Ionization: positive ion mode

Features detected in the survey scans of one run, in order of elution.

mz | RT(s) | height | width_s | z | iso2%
145.928 | 5 | 1.9e1 | 3 | - | -
124.968 | 6 | 5.1e0 | 3 | - | -
163.948 | 7 | 7.1e0 | 6 | - | -
159.965 | 8 | 1.2e1 | 5 | - | -
142.961 | 9 | 1.9e1 | 4 | - | -
100.509 | 9 | 6.1e0 | 4 | - | -
111.019 | 9 | 8.1e0 | 8 | - | -
155.003 | 10 | 1.3e1 | 5 | - | -
156.971 | 10 | 9.1e0 | 8 | - | -
184.982 | 11 | 9.1e0 | 12 | - | -
185.990 | 12 | 8.1e0 | 4 | - | -
140.962 | 13 | 8.1e0 | 5 | - | -
112.962 | 14 | 1.1e1 | 3 | - | -
102.096 | 15 | 1.3e1 | 4 | - | -
140.998 | 15 | 7.0e0 | 4 | - | -
142.967 | 16 | 2.0e1 | 5 | - | -
115.969 | 18 | 5.1e0 | 4 | - | -
112.959 | 19 | 8.1e0 | 4 | - | -
105.957 | 19 | 5.1e0 | 4 | - | -
102.013 | 20 | 5.1e0 | 9 | - | -
258.887 | 20 | 1.7e1 | 6 | - | -
303.890 | 20 | 8.1e0 | 5 | - | -
186.960 | 21 | 3.2e1 | 4 | - | -
139.964 | 21 | 1.9e1 | 8 | - | -
195.915 | 21 | 8.1e0 | 4 | - | -
111.034 | 21 | 7.1e0 | 3 | - | -
114.971 | 22 | 1.0e1 | 5 | - | -
128.036 | 22 | 6.1e0 | 2 | - | -
111.987 | 22 | 5.1e0 | 4 | - | -
156.971 | 22 | 9.9e0 | 7 | - | -
113.969 | 23 | 4.9e1 | 4 | - | -
130.016 | 24 | 6.1e0 | 5 | - | -
156.966 | 25 | 8.1e0 | 4 | - | -
453.786 | 25 | 7.1e0 | 2 | - | -
263.873 | 25 | 7.1e0 | 6 | - | -
126.960 | 25 | 5.1e0 | 3 | - | -
111.979 | 26 | 1.2e1 | 2 | - | -
102.093 | 26 | 9.1e0 | 4 | - | -
117.941 | 27 | 2.2e1 | 5 | - | -
128.954 | 28 | 4.3e1 | 23 | - | -
130.010 | 28 | 5.1e0 | 7 | - | -
186.958 | 29 | 3.8e1 | 9 | - | -
241.883 | 29 | 2.0e1 | 5 | - | -
142.970 | 29 | 2.0e1 | 6 | - | -
159.964 | 29 | 1.4e1 | 2 | - | -
114.971 | 29 | 9.1e0 | 4 | - | -
453.793 | 30 | 6.1e0 | 5 | - | -
137.965 | 30 | 6.1e0 | 3 | - | -
149.953 | 30 | 6.1e0 | 5 | - | -
111.023 | 31 | 7.9e0 | 7 | - | -
102.093 | 32 | 9.0e0 | 6 | - | -
112.965 | 32 | 7.7e0 | 3 | - | -
113.966 | 32 | 4.8e1 | 14 | - | -
303.886 | 32 | 1.0e1 | 7 | - | -
107.956 | 33 | 1.0e1 | 5 | - | -
184.990 | 34 | 8.1e0 | 9 | - | -
155.006 | 34 | 1.3e1 | 5 | - | -
179.068 | 35 | 5.1e0 | 3 | - | -
113.965 | 36 | 4.3e1 | 7 | - | -
112.958 | 36 | 1.0e1 | 3 | - | -
241.884 | 37 | 1.3e1 | 5 | - | -
184.984 | 38 | 1.2e1 | 5 | - | -
114.972 | 39 | 9.1e0 | 5 | - | -
146.167 | 40 | 3.9e1 | 7 | - | -
129.139 | 41 | 9.3e0 | 3 | - | -
204.976 | 42 | 1.8e1 | 4 | - | -
585.887 | 42 | 2.9e1 | 4 | - | -
298.944 | 42 | 2.9e1 | 4 | - | -
115.993 | 42 | 2.5e1 | 4 | - | -
368.878 | 42 | 1.9e1 | 4 | - | -
113.970 | 42 | 1.4e1 | 4 | - | -
557.867 | 43 | 5.0e1 | 3 | - | -
529.869 | 43 | 4.5e1 | 3 | - | -
483.861 | 43 | 4.5e1 | 3 | - | -
133.002 | 43 | 4.3e1 | 4 | - | -
451.907 | 43 | 3.5e1 | 4 | - | -
843.826 | 43 | 2.4e1 | 2 | - | -
724.884 | 43 | 2.4e1 | 4 | - | -
245.019 | 43 | 2.3e1 | 3 | - | -
559.849 | 43 | 2.0e1 | 3 | - | -
812.849 | 43 | 1.9e1 | 4 | - | -
958.779 | 43 | 1.9e1 | 3 | - | -
679.833 | 43 | 1.4e1 | 3 | - | -
123.044 | 43 | 5.2e1 | 4 | - | -
215.917 | 43 | 5.0e1 | 4 | - | -
755.845 | 43 | 4.9e1 | 3 | - | -
110.266 | 43 | 4.6e1 | 3 | - | -
301.903 | 43 | 4.3e1 | 3 | - | -
481.856 | 43 | 4.2e1 | 3 | - | -
870.835 | 43 | 3.8e1 | 3 | - | -
482.861 | 43 | 3.7e1 | 4 | - | -
105.005 | 43 | 3.3e1 | 3 | - | -
872.809 | 43 | 3.3e1 | 2 | - | -
868.856 | 43 | 3.2e1 | 4 | - | -
446.829 | 43 | 2.6e1 | 3 | - | -
930.776 | 43 | 2.2e1 | 3 | - | -
131.039 | 43 | 1.4e1 | 3 | - | -
300.909 | 44 | 4.9e1 | 3 | - | -
497.919 | 44 | 4.1e1 | 3 | - | -
153.037 | 44 | 3.2e1 | 3 | - | -
116.988 | 44 | 3.0e1 | 5 | - | -
222.914 | 44 | 2.4e1 | 4 | - | -
242.001 | 44 | 2.4e1 | 4 | - | -
814.815 | 44 | 1.7e1 | 4 | - | -
153.949 | 44 | 1.0e1 | 3 | - | -
100.027 | 44 | 5.0e1 | 4 | - | -
756.850 | 44 | 4.6e1 | 4 | - | -
156.018 | 44 | 2.7e1 | 4 | - | -
203.981 | 44 | 1.9e1 | 3 | - | -
348.776 | 51 | 4.9e1 | 4 | - | -
120.068 | 51 | 3.3e1 | 3 | - | -
131.056 | 52 | 4.5e1 | 5 | - | -
526.823 | 52 | 1.1e1 | 2 | - | -
235.027 | 52 | 1.2e1 | 3 | - | -
203.053 | 53 | 3.5e1 | 4 | - | -
166.919 | 53 | 3.3e1 | 2 | - | -
527.163 | 55 | 5.0e1 | 4 | - | -
146.093 | 55 | 4.6e1 | 4 | - | -
175.111 | 55 | 3.3e1 | 4 | - | -
204.095 | 55 | 3.1e1 | 4 | - | -
136.063 | 56 | 4.9e1 | 3 | - | -
265.022 | 56 | 4.5e1 | 6 | - | -
576.101 | 56 | 4.1e1 | 4 | - | -
541.143 | 56 | 4.5e1 | 2 | - | -
184.079 | 56 | 2.4e1 | 6 | - | -
776.126 | 57 | 3.3e1 | 5 | - | -
115.038 | 57 | 1.6e1 | 3 | - | -
264.024 | 57 | 4.9e1 | 4 | - | -
499.129 | 58 | 3.4e1 | 3 | - | -
897.092 | 58 | 3.0e1 | 3 | - | -
519.011 | 59 | 2.8e1 | 6 | - | -
565.071 | 59 | 2.2e1 | 3 | - | -
222.944 | 59 | 2.8e1 | 4 | - | -
537.069 | 60 | 1.5e1 | 7 | - | -
843.163 | 60 | 1.3e1 | 6 | - | -
553.069 | 60 | 3.2e1 | 6 | - | -
591.025 | 60 | 1.2e1 | 7 | - | -
278.039 | 61 | 1.3e1 | 3 | - | -
912.059 | 61 | 1.3e1 | 4 | - | -
652.928 | 61 | 1.5e1 | 3 | - | -
798.130 | 61 | 1.5e1 | 4 | - | -
463.075 | 62 | 2.3e1 | 7 | - | -
509.035 | 62 | 2.1e1 | 5 | - | -
494.014 | 63 | 1.7e1 | 5 | - | -
518.006 | 63 | 1.5e1 | 4 | - | -
120.068 | 63 | 1.0e1 | 4 | - | -
265.016 | 64 | 3.1e1 | 5 | - | -
531.067 | 64 | 3.0e1 | 6 | - | -
141.959 | 65 | 2.0e1 | 6 | - | -
128.950 | 65 | 1.3e1 | 4 | - | -
275.987 | 66 | 2.4e1 | 6 | - | -
157.014 | 66 | 2.5e1 | 7 | - | -
298.986 | 66 | 9.6e0 | 4 | - | -
203.003 | 66 | 6.1e0 | 4 | - | -
130.967 | 66 | 5.1e0 | 3 | - | -
130.052 | 67 | 5.1e1 | 14 | - | -
247.046 | 67 | 3.1e1 | 3 | - | -
321.963 | 67 | 2.6e1 | 6 | - | -
138.058 | 67 | 1.7e1 | 6 | - | -
368.015 | 67 | 1.6e1 | 4 | - | -
116.066 | 67 | 7.5e0 | 4 | - | -
106.051 | 67 | 7.1e0 | 4 | - | -
277.978 | 68 | 5.0e1 | 5 | - | -
113.968 | 68 | 1.4e1 | 5 | - | -
421.838 | 68 | 6.1e0 | 4 | - | -
322.978 | 69 | 2.8e1 | 4 | - | -
205.952 | 69 | 1.6e1 | 4 | - | -
102.058 | 69 | 1.4e1 | 4 | - | -
230.997 | 70 | 3.9e1 | 5 | - | -
133.064 | 70 | 2.3e1 | 4 | - | -
336.986 | 70 | 1.0e1 | 4 | - | -
104.070 | 70 | 9.9e0 | 3 | - | -
165.054 | 70 | 2.3e1 | 8 | - | -
189.043 | 70 | 1.5e1 | 18 | - | -
166.065 | 71 | 7.1e0 | 5 | - | -
230.993 | 72 | 4.1e1 | 18 | - | -
133.060 | 72 | 2.5e1 | 6 | - | -
379.972 | 72 | 1.8e1 | 5 | - | -
589.073 | 72 | 1.5e1 | 7 | - | -
150.060 | 72 | 1.5e1 | 3 | - | -
325.050 | 74 | 4.3e1 | 4 | - | -
427.014 | 74 | 1.2e1 | 4 | - | -
557.131 | 74 | 9.1e0 | 5 | - | -
115.966 | 74 | 5.1e0 | 5 | - | -
276.125 | 74 | 5.1e1 | 3 | - | -
589.089 | 74 | 2.0e1 | 5 | - | -
287.982 | 74 | 1.0e1 | 7 | - | -
588.065 | 75 | 1.4e1 | 7 | - | -
611.066 | 75 | 8.1e0 | 5 | - | -
145.047 | 75 | 7.7e0 | 6 | - | -
393.989 | 75 | 2.3e1 | 7 | - | -
158.962 | 75 | 1.8e1 | 4 | - | -
133.028 | 75 | 8.1e0 | 5 | - | -
365.109 | 76 | 3.1e1 | 5 | - | -
245.949 | 76 | 8.9e0 | 2 | - | -
102.055 | 76 | 8.8e0 | 3 | - | -
101.022 | 76 | 8.1e0 | 4 | - | -
193.034 | 76 | 6.1e0 | 4 | - | -
186.963 | 76 | 5.1e0 | 5 | - | -
139.002 | 77 | 3.2e1 | 6 | - | -
